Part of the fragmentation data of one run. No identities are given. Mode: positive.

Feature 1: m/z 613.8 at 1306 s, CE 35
(483.0,4829);
(576.8,5142);
(583.9,10000)

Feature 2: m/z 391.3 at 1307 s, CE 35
(103.5,5200);
(150.5,5005);
(167.0,9277);
(278.8,3730);
(308.2,10000);
(328.8,2986);
(366.2,2235);
(372.5,2800)

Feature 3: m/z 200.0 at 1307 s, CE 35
(84.0,220);
(99.9,249);
(158.9,10000);
(182.1,268)

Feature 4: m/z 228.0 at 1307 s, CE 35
(186.9,10000);
(192.3,275);
(204.9,603);
(210.9,338)

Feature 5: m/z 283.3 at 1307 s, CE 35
(97.1,379);
(111.0,641);
(120.9,989);
(133.1,673);
(150.7,815);
(153.3,1224);
(169.2,933);
(171.0,233);
(177.1,614);
(184.9,1772);
(194.8,321);
(196.9,321);
(205.1,436);
(209.4,966);
(213.3,1051);
(237.4,873);
(241.9,410);
(247.1,468);
(265.3,10000)

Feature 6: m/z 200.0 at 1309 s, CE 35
(108.1,1073);
(158.9,10000);
(176.7,353);
(181.8,371)

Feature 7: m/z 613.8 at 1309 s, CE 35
(318.4,10000)

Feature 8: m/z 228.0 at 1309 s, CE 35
(186.9,10000)

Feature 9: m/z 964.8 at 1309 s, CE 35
(414.1,5376);
(449.5,6143);
(766.5,4521);
(937.3,10000)

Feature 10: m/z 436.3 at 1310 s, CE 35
(148.9,212);
(300.0,290);
(340.0,388);
(372.2,1630);
(391.0,10000)

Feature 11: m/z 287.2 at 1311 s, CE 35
(117.9,10000);
(192.9,2974);
(199.0,4038);
(246.8,4250);
(251.9,1694);
(259.1,5425)

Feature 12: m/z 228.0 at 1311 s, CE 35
(180.6,405);
(182.3,326);
(186.9,10000);
(192.5,505);
(204.9,501);
(211.1,501)

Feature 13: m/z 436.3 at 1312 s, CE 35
(260.5,318);
(331.3,409);
(378.2,532);
(390.5,783);
(391.2,10000);
(394.6,211);
(417.9,381);
(422.5,718)

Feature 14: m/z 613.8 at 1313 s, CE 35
(330.4,7373);
(534.3,10000)

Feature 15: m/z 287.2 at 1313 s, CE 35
(199.7,7217);
(216.2,7725);
(225.1,10000);
(226.8,3208);
(250.9,8706);
(269.1,4814)

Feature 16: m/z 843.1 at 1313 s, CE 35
(594.5,4741);
(840.1,10000)

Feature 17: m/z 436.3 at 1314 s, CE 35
(140.8,714);
(279.3,308);
(391.1,10000);
(400.0,1119);
(419.1,1238)

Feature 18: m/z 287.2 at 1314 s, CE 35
(131.0,9585);
(217.0,10000);
(246.1,9604);
(246.8,5430);
(259.4,4976)

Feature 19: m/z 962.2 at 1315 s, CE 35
(605.2,5088);
(689.6,2556);
(943.5,10000)

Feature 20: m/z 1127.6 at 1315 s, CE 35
(592.2,6123);
(1109.2,10000)

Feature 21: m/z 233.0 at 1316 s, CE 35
(177.0,295);
(188.7,630);
(191.8,10000);
(209.8,1320);
(215.1,231);
(217.9,294)

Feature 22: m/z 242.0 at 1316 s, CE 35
(182.9,2162);
(200.9,10000)

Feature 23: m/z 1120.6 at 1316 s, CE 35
(990.2,10000)

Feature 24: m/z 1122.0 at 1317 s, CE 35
(425.4,1345);
(495.8,1255);
(625.5,10000);
(1122.1,3853)

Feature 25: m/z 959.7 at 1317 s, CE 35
(564.1,2279);
(650.6,2018);
(788.7,2023);
(959.5,10000)

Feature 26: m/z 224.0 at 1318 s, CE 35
(182.9,10000);
(201.0,5566);
(206.4,8633);
(207.3,5088);
(209.5,1958)

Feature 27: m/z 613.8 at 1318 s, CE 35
(187.3,10000);
(567.9,5840)

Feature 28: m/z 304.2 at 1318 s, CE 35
(91.7,1636);
(182.9,2426);
(264.0,1919);
(268.5,655);
(286.9,10000)

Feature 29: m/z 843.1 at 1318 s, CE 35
(710.1,2299);
(786.3,10000)

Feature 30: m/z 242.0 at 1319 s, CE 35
(111.3,2812);
(201.0,10000)

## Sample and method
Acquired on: LTQ-FT (Thermo Fisher Scientific)
Run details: blank or medium control
Study: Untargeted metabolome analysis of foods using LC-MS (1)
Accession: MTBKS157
